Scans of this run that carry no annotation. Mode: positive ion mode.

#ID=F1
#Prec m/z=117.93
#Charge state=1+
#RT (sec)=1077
55.9344,60%
73.9449,100%
85.9453,34%
93.8718,24%
99.9481,66%
END

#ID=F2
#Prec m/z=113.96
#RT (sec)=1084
52.9343,51%
65.0900,39%
65.9112,42%
67.0498,37%
68.0632,39%
72.9371,100%
87.0553,85%
93.9440,47%
101.1239,45%
104.8837,45%
105.1084,44%
106.0225,47%
END

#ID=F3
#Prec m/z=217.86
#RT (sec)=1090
107.9443,15%
109.9423,16%
111.0442,5%
111.0805,4%
119.9510,4%
120.0236,27%
135.9393,12%
136.9471,57%
137.9374,15%
138.0340,4%
138.9451,62%
155.0703,100%
156.0736,8%
171.9929,7%
173.0809,22%
173.8700,4%
173.9723,4%
199.0965,45%
199.9516,4%
200.0998,6%
END

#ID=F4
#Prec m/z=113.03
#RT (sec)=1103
50.9031,12%
57.0209,100%
72.9346,16%
72.9373,16%
95.0492,44%
99.9423,15%
111.0585,15%
END

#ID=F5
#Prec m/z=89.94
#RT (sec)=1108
55.9330,3%
60.0158,3%
68.0559,3%
68.8929,3%
68.9934,14%
77.9987,100%
82.9965,57%
87.0040,63%
END

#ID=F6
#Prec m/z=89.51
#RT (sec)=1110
68.9934,11%
77.0011,5%
77.9987,100%
82.9965,47%
87.0040,48%
END

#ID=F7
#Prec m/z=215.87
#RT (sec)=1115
99.9603,3%
107.9443,33%
117.9710,6%
119.9509,7%
120.0236,54%
126.9715,5%
130.9663,3%
135.9393,23%
136.9471,100%
138.0342,5%
147.9680,3%
158.9611,5%
169.9775,7%
170.9852,4%
171.9809,4%
171.9934,4%
172.9642,3%
173.0002,4%
173.9722,10%
173.9847,7%
174.9564,26%
187.0863,5%
192.9664,6%
196.9791,3%
197.9013,12%
197.9605,8%
197.9723,37%
198.9567,3%
END

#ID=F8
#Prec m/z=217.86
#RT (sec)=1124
107.9443,18%
109.9423,18%
111.0442,4%
119.9510,4%
120.0236,27%
135.9393,15%
136.9471,64%
137.9373,13%
138.9451,66%
155.0703,100%
156.0736,9%
171.9932,5%
173.0808,24%
173.8699,5%
173.9724,3%
199.0965,40%
199.9515,4%
200.0998,4%
END

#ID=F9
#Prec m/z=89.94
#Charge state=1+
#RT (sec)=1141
68.9934,11%
77.9987,100%
79.0538,3%
82.9965,63%
87.0040,65%
END

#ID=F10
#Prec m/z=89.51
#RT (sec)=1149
68.9933,12%
77.0010,4%
77.9987,100%
82.9965,48%
87.0040,64%
END

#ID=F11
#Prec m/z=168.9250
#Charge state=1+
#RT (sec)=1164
66.0050,1%
85.9277,1%
97.8831,1%
104.0433,1%
118.9342,1%
119.9509,4%
120.0236,14%
122.0437,1%
123.0804,2%
124.9842,1%
125.9735,4%
127.0390,2%
127.9629,1%
135.0556,2%
136.0632,20%
138.0345,3%
140.9741,1%
141.9785,1%
149.9060,2%
150.9145,10%
151.0755,3%
151.0868,2%
152.0582,2%
153.1500,1%
168.9251,100%
END

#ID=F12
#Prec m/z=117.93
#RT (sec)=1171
50.9373,28%
55.9344,85%
60.0446,26%
67.0363,31%
70.9629,36%
73.9449,100%
83.0879,34%
90.0768,28%
92.9466,29%
99.9481,53%
105.9343,35%
106.1347,30%
108.0261,30%
END

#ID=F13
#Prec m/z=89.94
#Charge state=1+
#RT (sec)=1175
53.9605,4%
68.9934,15%
77.9987,100%
82.9965,66%
87.0040,71%
87.9611,4%
END

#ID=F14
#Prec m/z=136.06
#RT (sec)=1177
89.9398,5%
107.9504,21%
117.9348,100%
END

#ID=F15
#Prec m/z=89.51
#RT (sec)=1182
68.9934,13%
77.0007,5%
77.9987,100%
82.9965,61%
87.0041,49%
END

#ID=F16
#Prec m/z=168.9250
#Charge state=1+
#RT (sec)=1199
64.0960,1%
84.1161,1%
99.9481,1%
106.8537,1%
119.9508,3%
120.0236,19%
124.0486,1%
125.9736,5%
127.0390,3%
127.9626,1%
135.0553,1%
136.0632,11%
138.0344,2%
140.0808,1%
141.9587,1%
141.9783,2%
142.0074,1%
142.9103,1%
145.9730,1%
149.9066,2%
150.0546,1%
150.9145,6%
151.0601,1%
151.0756,2%
151.1129,1%
152.0579,2%
164.8295,1%
168.9250,100%
END

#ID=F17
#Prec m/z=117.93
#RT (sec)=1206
50.0253,23%
55.9344,83%
58.0492,20%
71.9911,22%
72.9350,24%
73.9450,100%
76.9013,21%
101.1152,29%
106.9512,23%
113.0384,22%
END

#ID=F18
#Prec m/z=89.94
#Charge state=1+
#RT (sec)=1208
68.9935,4%
72.0807,100%
77.9987,42%
82.9965,30%
87.0040,20%
END

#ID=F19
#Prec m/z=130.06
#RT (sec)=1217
54.9925,5%
55.9324,6%
72.9346,7%
72.9369,8%
99.9479,26%
112.9558,100%
113.0582,10%
113.9638,7%
118.1547,5%
119.9506,6%
120.0236,31%
127.8889,6%
END

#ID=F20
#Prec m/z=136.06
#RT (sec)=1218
89.9398,6%
107.9504,21%
117.9348,100%
END

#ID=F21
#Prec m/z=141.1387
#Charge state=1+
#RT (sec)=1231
70.0651,3%
85.0760,5%
96.0807,5%
98.0964,100%
112.0995,16%
124.1121,21%
126.1152,89%
END

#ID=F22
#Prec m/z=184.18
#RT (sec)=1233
96.0808,25%
98.0964,27%
105.0335,4%
106.0369,3%
126.1278,20%
139.1230,100%
167.1544,39%
END

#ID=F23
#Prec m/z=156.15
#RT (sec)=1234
85.0759,3%
96.0807,37%
98.0964,55%
139.1230,100%
END

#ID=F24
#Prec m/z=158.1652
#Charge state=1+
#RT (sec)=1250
72.0807,62%
87.0916,33%
98.0963,7%
100.0756,9%
115.1230,13%
141.0911,8%
141.1387,100%
142.9900,5%
END

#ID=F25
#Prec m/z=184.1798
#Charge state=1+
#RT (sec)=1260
96.0808,27%
98.0964,31%
126.1278,19%
139.1230,100%
167.1543,35%
184.1808,22%
END

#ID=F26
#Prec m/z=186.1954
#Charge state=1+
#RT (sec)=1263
98.0964,6%
100.1121,10%
115.1230,100%
141.1387,28%
143.1543,6%
169.1700,47%
END

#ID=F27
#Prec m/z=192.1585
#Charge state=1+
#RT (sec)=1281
156.1383,16%
174.1487,100%
192.1593,26%
END

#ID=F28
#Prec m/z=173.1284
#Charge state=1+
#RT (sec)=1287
74.0600,7%
85.0760,4%
86.0838,25%
87.0916,16%
88.0757,7%
96.0808,4%
100.0758,3%
100.1121,62%
111.0441,6%
111.0917,11%
112.0757,11%
114.0914,56%
128.1071,4%
128.1434,27%
130.9663,3%
138.0914,5%
155.0704,27%
155.1180,100%
156.1020,15%
156.1383,8%
END

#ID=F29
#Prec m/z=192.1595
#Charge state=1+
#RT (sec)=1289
156.1384,16%
174.1488,100%
192.1594,25%
END

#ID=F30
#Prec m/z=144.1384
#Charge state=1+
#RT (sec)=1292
72.0807,74%
74.0964,25%
84.0806,5%
86.0963,6%
98.0964,99%
100.1121,100%
116.1070,39%
126.1278,45%
129.1149,4%
144.1384,27%
END

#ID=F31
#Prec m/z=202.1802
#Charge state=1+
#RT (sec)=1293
62.0600,6%
84.0808,3%
88.0757,2%
123.1169,10%
128.1070,2%
146.1177,51%
184.1331,2%
184.1696,4%
202.1802,100%
END

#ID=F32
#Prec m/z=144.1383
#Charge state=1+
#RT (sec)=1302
72.0807,81%
74.0964,31%
84.0809,5%
86.0962,5%
98.0964,100%
100.1120,96%
116.1070,40%
120.0235,3%
126.1278,43%
129.1149,5%
144.1384,23%
END

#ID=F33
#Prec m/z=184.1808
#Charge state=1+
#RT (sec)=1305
96.0807,25%
98.0964,24%
105.0334,9%
106.0368,10%
113.1074,81%
120.0237,5%
125.1074,5%
126.1278,17%
139.1230,100%
140.1071,7%
141.1386,4%
166.1225,4%
167.1543,34%
END

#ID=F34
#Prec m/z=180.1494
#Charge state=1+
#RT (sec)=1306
109.0761,5%
122.0965,11%
137.1074,100%
139.1230,16%
163.1230,89%
180.1496,68%
END

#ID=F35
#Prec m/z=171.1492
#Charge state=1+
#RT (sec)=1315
58.0651,17%
96.0807,33%
100.1120,6%
113.1073,30%
114.0913,23%
120.0237,3%
126.1277,7%
136.1123,6%
153.1387,78%
154.0497,5%
154.1227,100%
154.1593,5%
END

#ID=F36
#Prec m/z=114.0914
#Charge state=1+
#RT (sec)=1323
70.0651,5%
72.0807,100%
86.0600,6%
86.0965,7%
96.0807,15%
97.0646,4%
97.0840,11%
END

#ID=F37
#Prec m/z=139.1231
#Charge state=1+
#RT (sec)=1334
96.0808,10%
97.0760,63%
98.0964,13%
111.0917,59%
120.0236,6%
121.0397,39%
121.1013,3%
122.0965,21%
124.0995,100%
139.1230,7%
END

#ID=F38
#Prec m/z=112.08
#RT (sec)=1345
65.8848,86%
70.0650,100%
73.9458,80%
85.9718,81%
105.8503,84%
106.0605,72%
END

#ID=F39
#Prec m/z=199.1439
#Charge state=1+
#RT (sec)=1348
58.0646,4%
101.0710,6%
112.0758,20%
113.1074,4%
114.0912,4%
122.0965,100%
139.1229,8%
140.1071,26%
140.1435,8%
155.1180,14%
157.1336,5%
181.1336,23%
181.1529,4%
182.1542,6%
END

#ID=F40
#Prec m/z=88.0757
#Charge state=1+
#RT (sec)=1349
58.0645,13%
63.0537,3%
70.0651,100%
71.0491,10%
END

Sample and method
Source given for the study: environmental samples
MS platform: LTQ Orbitrap Velos Pro
Preparation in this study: Filtered stream water, nano-HPLC on in-house C18 column (ACN/water/formic acid gradient), LTQ Orbitrap Velos Pro, positive ESI, data-dependent top 5 CID MS2.
Treatment: DBNPA biocide
Setting: West Elk stream
Health: hydraulic fracturing unimpacted
Material: stream water
Time: day 28
Microcosm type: biotic
Dataset: The impacts of the biocide 2-2-dibromo-3-nitrilopropionamide on microbial community structure and degradation potential in streams impacted by hydraulic fracturing activity
Keywords: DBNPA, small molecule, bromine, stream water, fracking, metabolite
